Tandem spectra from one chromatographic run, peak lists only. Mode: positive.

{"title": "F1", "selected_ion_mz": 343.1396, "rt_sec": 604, "peaks": [[326.151, 73], [325.145, 507], [307.129, 60], [274.080, 49], [257.078, 95], [255.099, 60], [253.074, 86], [245.073, 248], [244.071, 1000], [243.109, 156], [243.062, 425], [241.102, 80], [232.066, 68], [231.067, 517], [227.071, 70], [215.077, 47], [197.083, 46], [107.096, 53], [95.085, 478], [93.070, 58], [81.071, 96], [67.055, 49]]}

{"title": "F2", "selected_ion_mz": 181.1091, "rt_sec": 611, "peaks": [[164.112, 109], [163.111, 302], [145.100, 227], [139.073, 88], [135.115, 1000], [130.078, 96], [121.100, 528], [121.064, 340], [120.097, 88], [119.084, 285], [108.091, 88], [107.086, 842], [105.069, 465], [95.087, 365], [95.052, 91], [93.070, 913], [91.053, 411], [81.069, 296], [79.055, 296], [77.037, 187], [69.068, 172], [67.054, 169]]}

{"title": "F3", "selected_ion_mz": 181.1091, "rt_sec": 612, "peaks": [[163.112, 232], [145.104, 98], [139.071, 123], [136.122, 86], [135.115, 638], [125.059, 89], [121.102, 462], [121.065, 245], [119.082, 152], [111.091, 102], [108.090, 113], [107.085, 1000], [107.048, 101], [105.069, 228], [95.087, 383], [93.069, 763], [91.054, 398], [81.069, 136], [79.055, 279], [77.038, 163], [69.068, 147], [67.055, 121]]}

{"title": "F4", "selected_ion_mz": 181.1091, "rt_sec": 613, "peaks": [[163.111, 325], [145.103, 267], [139.075, 148], [135.117, 857], [135.079, 94], [130.081, 106], [121.099, 531], [121.063, 253], [119.085, 121], [111.042, 130], [107.087, 1000], [105.068, 449], [97.064, 107], [95.086, 328], [93.070, 859], [91.053, 421], [83.049, 99], [81.071, 171], [79.055, 359], [77.040, 101], [69.067, 155], [69.031, 109]]}

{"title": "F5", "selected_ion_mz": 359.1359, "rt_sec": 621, "peaks": [[347.070, 88], [346.068, 1000], [345.060, 601], [331.044, 319], [329.064, 90], [328.057, 557], [311.055, 42], [303.050, 267], [300.061, 50], [297.039, 177]]}

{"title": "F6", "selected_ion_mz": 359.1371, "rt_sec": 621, "peaks": [[347.075, 81], [346.067, 1000], [345.060, 588], [331.044, 311], [329.061, 109], [328.057, 541], [303.049, 250], [297.039, 155]]}

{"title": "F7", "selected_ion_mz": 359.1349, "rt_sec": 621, "peaks": [[347.074, 81], [346.067, 1000], [345.060, 612], [332.050, 43], [331.046, 374], [329.064, 102], [328.058, 554], [311.057, 57], [303.049, 272], [297.040, 173]]}

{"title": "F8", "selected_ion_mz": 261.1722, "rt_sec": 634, "peaks": [[216.179, 170], [215.179, 1000], [173.126, 102], [160.121, 95], [159.116, 561], [147.115, 82], [145.101, 207], [135.112, 110], [134.104, 84], [133.102, 544], [131.085, 91], [121.101, 91], [119.086, 154], [117.067, 88], [107.086, 195], [105.071, 500], [95.086, 244], [93.068, 222], [91.054, 121], [81.068, 349], [79.053, 137], [69.068, 127]]}

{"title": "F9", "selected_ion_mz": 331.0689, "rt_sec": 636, "peaks": [[329.058, 193], [317.065, 123], [316.056, 1000], [299.049, 233], [271.061, 98], [269.183, 106], [243.071, 79], [231.102, 120], [191.082, 85], [177.130, 119], [173.128, 87], [159.116, 104], [149.131, 98], [137.056, 91], [135.114, 90], [121.101, 153], [121.068, 90], [119.082, 96], [105.073, 196], [93.069, 186], [81.069, 81], [79.053, 135]]}

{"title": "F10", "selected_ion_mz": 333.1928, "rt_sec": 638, "peaks": [[316.064, 210], [315.196, 165], [297.186, 222], [239.145, 140], [177.126, 206], [161.130, 176], [159.113, 156], [157.096, 142], [149.133, 472], [145.100, 147], [135.114, 201], [135.076, 161], [125.059, 164], [123.117, 157], [121.098, 459], [119.085, 214], [109.102, 221], [109.062, 143], [107.084, 672], [105.070, 354], [93.071, 1000], [81.070, 204]]}

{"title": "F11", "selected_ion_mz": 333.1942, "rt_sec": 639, "peaks": [[315.194, 169], [297.182, 173], [269.186, 167], [211.151, 157], [197.134, 164], [177.128, 310], [159.121, 201], [149.132, 375], [137.060, 140], [135.115, 229], [135.081, 201], [133.102, 181], [125.059, 235], [121.100, 478], [121.064, 152], [119.085, 224], [109.100, 204], [107.085, 481], [95.086, 226], [93.071, 1000], [81.069, 152], [79.054, 143]]}

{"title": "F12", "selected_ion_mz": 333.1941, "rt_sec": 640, "peaks": [[316.060, 140], [315.198, 208], [297.183, 219], [269.187, 179], [211.144, 166], [177.126, 302], [161.130, 173], [159.115, 196], [157.100, 164], [149.132, 271], [145.100, 181], [135.118, 259], [135.081, 316], [133.098, 186], [123.116, 161], [121.101, 612], [119.086, 207], [107.085, 492], [105.072, 151], [95.084, 183], [93.070, 1000], [81.071, 182]]}

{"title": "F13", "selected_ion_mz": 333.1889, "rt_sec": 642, "peaks": [[315.196, 153], [297.183, 208], [177.135, 207], [173.133, 185], [171.116, 235], [160.124, 148], [159.120, 151], [149.130, 341], [147.117, 191], [145.100, 161], [137.058, 203], [135.083, 149], [133.102, 164], [131.085, 174], [121.102, 335], [119.082, 198], [109.101, 349], [107.086, 418], [105.069, 252], [95.086, 267], [93.070, 1000], [81.069, 231]]}

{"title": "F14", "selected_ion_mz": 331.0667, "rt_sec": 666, "peaks": [[317.064, 142], [316.058, 1000], [313.169, 90], [285.182, 88], [273.074, 87], [271.185, 92], [266.293, 73], [243.146, 104], [219.112, 78], [201.102, 69], [189.086, 67], [169.095, 73], [163.076, 85], [149.059, 212], [123.044, 71], [121.113, 73], [121.065, 72], [119.086, 117], [107.081, 90], [105.073, 108], [95.087, 122], [93.070, 81]]}

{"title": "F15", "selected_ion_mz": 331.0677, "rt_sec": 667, "peaks": [[318.047, 54], [317.064, 307], [316.058, 1000], [315.068, 72], [301.132, 71], [297.183, 51], [287.052, 71], [259.096, 120], [251.175, 51], [186.145, 54], [179.087, 59], [177.126, 66], [161.093, 58], [149.058, 51], [145.096, 55], [145.071, 60], [133.068, 81], [119.083, 84], [107.081, 57], [94.067, 56], [93.070, 72], [81.069, 59]]}

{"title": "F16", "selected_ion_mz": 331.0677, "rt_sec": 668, "peaks": [[317.064, 222], [316.057, 1000], [315.241, 57], [315.113, 46], [295.167, 47], [243.132, 61], [212.191, 54], [187.080, 56], [149.058, 99], [137.159, 61], [137.058, 46], [137.031, 52], [135.123, 47], [132.049, 57], [123.042, 66], [121.098, 56], [119.088, 63], [107.086, 108], [95.084, 100], [93.068, 51], [81.069, 68], [69.068, 48]]}

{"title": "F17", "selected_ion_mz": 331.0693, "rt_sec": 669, "peaks": [[317.128, 72], [317.064, 190], [316.059, 1000], [301.035, 64], [243.154, 65], [229.125, 73], [213.151, 73], [203.109, 67], [159.115, 77], [149.058, 93], [143.086, 71], [137.059, 60], [135.116, 74], [123.043, 122], [121.136, 94], [120.067, 75], [107.081, 63], [105.076, 96], [93.065, 63], [83.086, 63], [81.069, 203], [67.054, 81]]}

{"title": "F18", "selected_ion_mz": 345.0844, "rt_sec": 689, "peaks": [[331.076, 187], [330.074, 1000], [329.092, 65], [315.048, 143], [287.057, 66]]}

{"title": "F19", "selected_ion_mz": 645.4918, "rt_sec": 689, "peaks": [[305.249, 67], [288.239, 135], [287.237, 492], [270.230, 256], [269.228, 1000], [231.173, 72], [229.220, 75], [229.194, 62], [213.165, 102], [199.144, 91], [187.150, 63], [175.143, 89], [173.130, 61], [161.128, 86], [159.116, 116], [137.132, 67], [135.114, 63], [131.082, 85], [123.120, 63], [109.099, 79], [95.085, 81], [81.070, 69]]}

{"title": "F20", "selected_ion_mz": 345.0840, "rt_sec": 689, "peaks": [[331.073, 198], [330.075, 1000], [329.057, 65], [315.047, 229], [287.055, 44]]}

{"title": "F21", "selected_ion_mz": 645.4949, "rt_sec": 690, "peaks": [[305.243, 130], [288.234, 156], [287.237, 619], [270.231, 261], [269.225, 1000], [229.194, 79], [227.180, 64], [213.170, 74], [201.160, 69], [187.146, 79], [175.144, 69], [173.129, 78], [163.143, 74], [161.130, 72], [159.116, 87], [149.131, 127], [137.130, 86], [123.116, 80], [121.097, 60], [119.085, 66], [109.099, 67], [95.086, 111]]}

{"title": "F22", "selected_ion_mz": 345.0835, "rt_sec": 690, "peaks": [[331.073, 201], [330.073, 1000], [329.065, 49], [315.051, 207], [287.052, 75]]}

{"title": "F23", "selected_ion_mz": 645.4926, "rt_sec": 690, "peaks": [[305.245, 140], [288.237, 89], [287.236, 540], [270.227, 262], [269.225, 1000], [213.165, 79], [201.158, 72], [199.149, 82], [187.148, 65], [173.129, 114], [163.146, 58], [159.113, 135], [157.098, 65], [137.134, 64], [135.120, 116], [133.099, 94], [123.114, 113], [119.085, 182], [109.100, 83], [95.085, 62], [85.063, 59], [81.068, 89]]}

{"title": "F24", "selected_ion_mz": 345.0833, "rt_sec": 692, "peaks": [[331.076, 217], [330.072, 1000], [329.064, 52], [315.049, 210], [287.058, 76]]}

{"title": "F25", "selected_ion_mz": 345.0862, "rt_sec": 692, "peaks": [[332.077, 50], [331.079, 128], [330.073, 1000], [329.063, 70], [315.049, 124], [287.056, 99]]}

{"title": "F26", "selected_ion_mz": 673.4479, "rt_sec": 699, "peaks": [[320.228, 111], [319.224, 403], [317.213, 41], [302.218, 280], [301.215, 1000], [284.210, 82], [283.205, 293], [273.220, 98], [256.212, 46], [255.209, 222], [245.154, 114], [205.121, 46], [177.091, 109], [163.148, 73], [151.075, 117], [149.132, 43], [123.116, 59], [109.101, 75], [95.087, 67]]}

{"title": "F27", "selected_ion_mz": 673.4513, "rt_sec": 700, "peaks": [[320.230, 68], [319.227, 322], [302.220, 214], [301.216, 1000], [284.207, 58], [283.206, 248], [273.221, 74], [256.214, 41], [255.211, 170], [245.153, 72], [177.091, 66], [163.149, 45], [151.076, 104], [123.117, 42], [109.101, 83], [95.086, 50]]}

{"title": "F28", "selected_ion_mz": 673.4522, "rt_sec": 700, "peaks": [[320.229, 72], [319.226, 344], [302.219, 220], [301.216, 1000], [284.210, 47], [283.205, 263], [273.221, 73], [255.210, 185], [245.152, 81], [177.092, 75], [163.148, 61], [151.075, 106], [123.116, 45], [109.101, 85], [95.086, 53]]}

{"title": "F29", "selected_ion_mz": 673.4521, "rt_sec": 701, "peaks": [[320.229, 72], [319.227, 344], [302.220, 227], [301.216, 1000], [284.210, 60], [283.205, 255], [273.220, 76], [255.210, 179], [245.153, 83], [177.090, 79], [163.148, 55], [151.075, 88], [109.101, 72], [95.085, 54]]}

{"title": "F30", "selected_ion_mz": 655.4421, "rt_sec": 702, "peaks": [[320.234, 50], [319.224, 294], [302.219, 241], [301.216, 1000], [284.208, 103], [283.207, 360], [274.223, 50], [273.219, 107], [265.197, 60], [255.211, 267], [245.151, 155], [191.108, 75], [177.095, 103], [165.090, 50], [163.151, 57], [151.077, 137], [135.118, 57], [125.060, 46], [123.117, 85], [109.100, 94], [95.086, 86], [81.068, 58]]}

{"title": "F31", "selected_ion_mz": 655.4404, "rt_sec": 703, "peaks": [[319.226, 304], [302.220, 177], [301.215, 1000], [284.209, 88], [283.205, 356], [273.217, 68], [265.191, 61], [256.213, 73], [255.209, 313], [245.155, 130], [231.138, 58], [201.166, 47], [191.107, 57], [177.090, 72], [163.148, 68], [151.074, 95], [149.131, 79], [125.057, 84], [123.116, 79], [121.100, 63], [109.101, 169], [95.084, 94]]}

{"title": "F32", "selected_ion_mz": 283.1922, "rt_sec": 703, "peaks": [[270.052, 438], [265.195, 448], [255.205, 1000], [223.152, 634], [209.133, 600], [199.148, 995], [197.132, 465], [185.136, 440], [183.113, 455], [175.110, 610], [173.132, 445], [171.114, 662], [159.117, 617], [157.098, 557], [147.117, 470], [145.098, 963], [133.096, 520], [119.085, 463], [95.086, 798], [93.070, 517], [81.068, 639], [69.072, 401]]}

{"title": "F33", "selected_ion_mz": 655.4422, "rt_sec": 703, "peaks": [[320.232, 73], [319.229, 212], [302.218, 218], [301.217, 1000], [284.211, 79], [283.203, 421], [273.222, 89], [265.191, 73], [256.213, 80], [255.211, 315], [245.155, 130], [199.145, 51], [191.106, 59], [177.092, 159], [163.150, 63], [151.075, 173], [125.060, 54], [123.119, 101], [121.099, 48], [109.102, 124], [107.084, 62], [95.086, 76]]}

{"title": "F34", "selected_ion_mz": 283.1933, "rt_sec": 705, "peaks": [[270.050, 1000], [265.205, 320], [255.212, 428], [242.056, 367], [223.147, 306], [213.166, 366], [185.131, 302], [183.116, 325], [161.129, 389], [159.118, 425], [157.100, 473], [147.118, 297], [145.101, 344], [143.082, 394], [121.103, 303], [119.088, 475], [109.102, 347], [107.084, 442], [105.071, 505], [95.085, 620], [81.069, 441], [79.055, 378]]}

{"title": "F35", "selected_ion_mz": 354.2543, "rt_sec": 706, "peaks": [[301.215, 650], [283.204, 812], [255.209, 823], [245.152, 347], [199.146, 392], [177.091, 649], [163.146, 507], [161.131, 370], [151.074, 835], [147.117, 480], [145.102, 352], [135.117, 352], [133.102, 386], [123.115, 496], [121.102, 635], [119.084, 424], [109.101, 1000], [107.085, 727], [105.072, 468], [95.085, 922], [93.071, 509], [81.070, 535]]}

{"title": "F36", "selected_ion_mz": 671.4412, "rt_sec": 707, "peaks": [[320.230, 43], [319.226, 332], [302.218, 122], [301.216, 1000], [283.205, 263], [273.222, 68], [255.211, 181], [245.154, 87], [177.092, 65], [163.148, 47], [151.075, 88], [123.117, 44], [109.101, 72], [95.086, 48]]}

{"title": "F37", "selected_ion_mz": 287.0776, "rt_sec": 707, "peaks": [[285.075, 797], [271.056, 62], [270.057, 158], [243.064, 59], [242.055, 65], [190.164, 54], [174.053, 44], [162.094, 51], [162.064, 81], [161.061, 479], [154.023, 66], [153.019, 1000], [137.065, 66], [133.065, 88], [121.061, 68], [107.088, 44], [105.070, 44], [81.069, 79]]}

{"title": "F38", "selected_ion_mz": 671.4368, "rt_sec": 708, "peaks": [[319.226, 355], [302.218, 107], [301.215, 1000], [283.205, 258], [273.221, 69], [255.210, 166], [245.153, 84], [177.090, 72], [163.149, 53], [151.075, 101], [109.101, 72], [95.086, 43]]}

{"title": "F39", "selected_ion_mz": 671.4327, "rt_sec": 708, "peaks": [[319.226, 330], [302.220, 95], [301.216, 1000], [283.207, 243], [273.219, 69], [255.210, 175], [245.155, 78], [177.091, 65], [163.148, 49], [151.075, 108], [123.117, 44], [109.101, 83], [95.086, 54]]}

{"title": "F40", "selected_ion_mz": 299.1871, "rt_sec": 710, "peaks": [[283.203, 320], [255.209, 553], [199.150, 320], [177.089, 418], [159.116, 317], [151.078, 315], [147.115, 311], [145.100, 403], [133.102, 397], [131.085, 289], [125.059, 341], [123.117, 323], [121.102, 540], [119.086, 356], [109.102, 596], [107.085, 1000], [105.070, 623], [95.086, 866], [93.071, 681], [91.053, 319], [81.070, 501], [79.052, 413]]}

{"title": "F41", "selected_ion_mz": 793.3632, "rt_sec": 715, "peaks": [[459.367, 47], [456.189, 56], [431.272, 48], [314.101, 56], [313.101, 83], [301.215, 155], [293.141, 56], [284.207, 266], [283.203, 1000], [256.204, 67], [255.207, 161], [183.073, 45], [132.054, 46], [131.047, 193], [81.067, 47]]}

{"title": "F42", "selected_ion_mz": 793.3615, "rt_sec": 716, "peaks": [[678.483, 57], [614.318, 94], [613.393, 62], [484.262, 52], [447.246, 64], [445.267, 96], [313.107, 83], [293.099, 56], [284.212, 257], [283.206, 1000], [265.214, 73], [265.178, 55], [256.225, 82], [255.266, 55], [255.214, 277], [241.180, 68], [199.152, 71], [173.145, 52], [161.093, 74], [149.056, 52], [147.056, 56], [131.050, 180]]}

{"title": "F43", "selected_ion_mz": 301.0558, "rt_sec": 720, "peaks": [[283.211, 508], [255.209, 914], [177.090, 325], [161.096, 334], [157.101, 346], [151.079, 334], [147.116, 596], [145.102, 861], [135.118, 559], [133.099, 592], [131.085, 420], [125.060, 329], [123.115, 408], [121.100, 900], [119.087, 594], [109.100, 675], [107.086, 761], [105.068, 891], [95.084, 821], [93.070, 954], [81.069, 1000], [79.053, 427]]}

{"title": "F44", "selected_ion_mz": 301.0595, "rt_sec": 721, "peaks": [[286.045, 648], [283.206, 469], [265.202, 356], [258.050, 397], [255.214, 502], [199.149, 446], [185.133, 361], [159.116, 549], [145.099, 410], [135.119, 417], [133.096, 435], [131.083, 484], [123.116, 410], [121.101, 854], [119.085, 628], [109.099, 787], [107.085, 1000], [105.069, 948], [95.086, 580], [93.070, 715], [81.070, 793], [79.054, 455]]}

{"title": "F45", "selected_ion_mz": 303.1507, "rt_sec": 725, "peaks": [[301.230, 52], [301.192, 58], [301.068, 1000], [287.056, 96], [286.046, 144], [258.050, 53], [255.211, 65], [215.175, 51], [171.082, 87], [165.022, 70], [145.099, 101], [133.101, 77], [131.084, 64], [123.113, 69], [121.101, 97], [119.086, 53], [109.104, 77], [107.087, 72], [95.079, 63], [93.074, 67], [91.051, 51], [81.070, 114]]}

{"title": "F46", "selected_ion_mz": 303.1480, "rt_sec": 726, "peaks": [[301.072, 1000], [286.041, 126], [258.048, 131], [255.210, 92], [230.086, 70], [175.168, 76], [171.080, 136], [161.135, 71], [157.103, 71], [147.118, 97], [145.099, 110], [135.114, 78], [135.046, 88], [133.101, 69], [123.116, 106], [121.099, 186], [119.086, 93], [109.105, 115], [107.087, 163], [95.082, 103], [93.077, 96], [81.071, 199]]}

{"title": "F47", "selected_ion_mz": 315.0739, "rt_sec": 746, "peaks": [[301.068, 241], [300.062, 1000], [299.053, 42], [285.038, 59]]}

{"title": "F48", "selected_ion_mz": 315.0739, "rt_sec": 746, "peaks": [[301.065, 193], [300.063, 1000], [299.057, 58], [285.039, 56]]}

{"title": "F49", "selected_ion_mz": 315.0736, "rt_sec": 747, "peaks": [[301.066, 144], [300.063, 1000], [299.055, 49], [285.039, 51]]}

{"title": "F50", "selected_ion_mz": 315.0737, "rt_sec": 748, "peaks": [[301.066, 154], [300.062, 1000], [299.054, 40]]}

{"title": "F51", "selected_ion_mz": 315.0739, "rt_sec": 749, "peaks": [[301.065, 156], [300.062, 1000], [285.039, 46]]}

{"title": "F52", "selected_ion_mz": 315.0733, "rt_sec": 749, "peaks": [[301.066, 169], [300.062, 1000], [285.038, 45]]}

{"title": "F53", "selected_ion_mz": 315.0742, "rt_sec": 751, "peaks": [[301.066, 163], [300.062, 1000], [299.055, 41], [285.039, 46]]}

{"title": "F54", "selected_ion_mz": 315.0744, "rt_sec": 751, "peaks": [[301.067, 171], [300.063, 1000], [299.056, 42], [285.039, 49]]}

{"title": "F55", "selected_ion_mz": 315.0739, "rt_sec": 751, "peaks": [[301.066, 158], [300.062, 1000], [285.039, 49]]}

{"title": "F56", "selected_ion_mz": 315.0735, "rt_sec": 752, "peaks": [[301.066, 165], [300.062, 1000], [285.040, 48]]}

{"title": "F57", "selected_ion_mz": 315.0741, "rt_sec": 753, "peaks": [[301.066, 162], [300.062, 1000], [285.038, 43]]}

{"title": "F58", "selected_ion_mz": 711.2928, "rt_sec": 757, "peaks": [[694.318, 86], [693.277, 136], [651.359, 54], [636.203, 54], [551.160, 55], [440.693, 61], [418.122, 71], [417.126, 147], [378.085, 433], [377.083, 1000], [375.076, 54], [361.109, 64], [357.116, 61], [315.108, 74], [299.199, 75], [281.179, 68], [259.172, 95], [229.113, 74], [213.165, 92], [133.095, 54], [109.103, 86]]}

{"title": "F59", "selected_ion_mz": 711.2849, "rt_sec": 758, "peaks": [[693.286, 47], [677.428, 42], [676.342, 43], [675.269, 62], [674.369, 52], [418.194, 52], [417.117, 140], [378.091, 263], [377.087, 1000], [375.069, 127], [347.257, 49], [300.208, 47], [279.146, 48], [259.211, 57], [259.169, 41], [239.147, 48], [123.114, 50], [121.102, 52]]}

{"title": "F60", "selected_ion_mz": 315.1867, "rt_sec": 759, "peaks": [[301.067, 172], [300.063, 1000], [285.043, 51]]}

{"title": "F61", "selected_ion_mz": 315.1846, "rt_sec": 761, "peaks": [[301.066, 182], [300.063, 1000], [299.061, 63], [285.039, 45]]}

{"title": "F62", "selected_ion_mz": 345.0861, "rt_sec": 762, "peaks": [[331.077, 166], [330.074, 1000], [316.059, 50], [315.104, 71], [315.048, 289], [313.070, 45], [312.047, 51], [308.672, 58], [231.072, 45], [179.033, 56], [165.051, 48], [163.073, 45], [107.084, 47], [95.092, 45], [79.055, 60]]}

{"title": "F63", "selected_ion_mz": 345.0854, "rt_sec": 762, "peaks": [[331.074, 167], [330.073, 1000], [315.050, 203]]}

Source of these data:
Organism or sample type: Eremophila succinea
Instrument: micrOTOF-Q II
Phylogenetic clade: h
Setting: eremean
Material: leaf extract
Title: Plant tribe Myoporeae: 291 species and subspecies
